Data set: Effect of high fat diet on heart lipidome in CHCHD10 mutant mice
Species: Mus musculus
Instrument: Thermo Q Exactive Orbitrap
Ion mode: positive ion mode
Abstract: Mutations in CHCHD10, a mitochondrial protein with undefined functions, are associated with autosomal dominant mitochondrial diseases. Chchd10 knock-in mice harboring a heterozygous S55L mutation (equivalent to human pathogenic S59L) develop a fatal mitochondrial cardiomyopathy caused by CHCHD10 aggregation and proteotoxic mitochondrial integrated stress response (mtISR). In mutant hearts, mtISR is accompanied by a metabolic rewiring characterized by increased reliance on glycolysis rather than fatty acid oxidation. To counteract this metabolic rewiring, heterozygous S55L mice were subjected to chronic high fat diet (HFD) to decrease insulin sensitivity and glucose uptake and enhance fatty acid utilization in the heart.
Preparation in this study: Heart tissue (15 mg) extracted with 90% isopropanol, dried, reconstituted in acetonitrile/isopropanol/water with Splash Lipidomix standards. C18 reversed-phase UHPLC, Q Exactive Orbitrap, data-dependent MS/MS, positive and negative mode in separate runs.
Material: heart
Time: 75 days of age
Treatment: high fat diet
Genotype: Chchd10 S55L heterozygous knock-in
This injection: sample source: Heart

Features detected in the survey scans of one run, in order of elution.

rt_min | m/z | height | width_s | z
24.69 | 908.8612 | 4.6e6 | 13 | 1
24.69 | 821.7413 | 4.6e6 | 11 | -
24.69 | 925.8035 | 4.4e6 | 13 | -
24.69 | 897.7287 | 3.4e6 | 10 | 1
24.69 | 836.7686 | 2.7e6 | 11 | -
24.69 | 871.7154 | 2.2e6 | 11 | -
24.69 | 924.7488 | 2.1e6 | 10 | -
24.69 | 895.8509 | 2.1e6 | 6 | -
24.69 | 858.7888 | 1.9e6 | 8 | -
24.69 | 794.7222 | 1.6e6 | 7 | -
24.71 | 884.8052 | 5.4e6 | 10 | -
24.71 | 942.8464 | 4.8e6 | 11 | -
24.71 | 896.7720 | 4.3e6 | 11 | 1
24.71 | 870.7549 | 3.7e6 | 12 | 1
24.71 | 591.5337 | 3.5e6 | 6 | 1
24.71 | 895.7712 | 3.2e6 | 7 | -
24.71 | 970.8784 | 3.0e6 | 11 | -
24.71 | 796.7365 | 1.9e6 | 8 | -
24.71 | 861.7736 | 1.9e6 | 13 | -
24.71 | 915.8183 | 1.5e6 | 13 | -
24.71 | 617.5496 | 5.6e5 | 7 | -
24.73 | 869.7553 | 2.6e6 | 5 | -
24.73 | 1006.8792 | 2.3e6 | 10 | 1
24.73 | 830.7999 | 1.7e6 | 11 | -
24.73 | 951.8193 | 1.1e6 | 8 | -
24.75 | 599.5028 | 2.0e6 | 11 | 1
24.75 | 853.7271 | 1.8e6 | 7 | -
24.75 | 906.7599 | 1.6e6 | 6 | -
24.75 | 832.7756 | 1.5e6 | 5 | -
24.75 | 959.8014 | 1.2e6 | 7 | -
24.75 | 768.5542 | 1.2e6 | 12 | -
24.75 | 565.5183 | 1.0e6 | 8 | -
24.77 | 880.7469 | 2.4e6 | 7 | -
24.77 | 797.7401 | 1.0e6 | 6 | -
24.79 | 886.8236 | 4.9e6 | 10 | 1
24.79 | 829.7981 | 3.0e6 | 17 | -
24.79 | 810.6001 | 1.6e6 | 6 | -
24.81 | 631.5650 | 3.9e6 | 10 | -
24.81 | 786.5996 | 2.1e6 | 17 | -
24.81 | 788.6146 | 1.3e6 | 10 | -
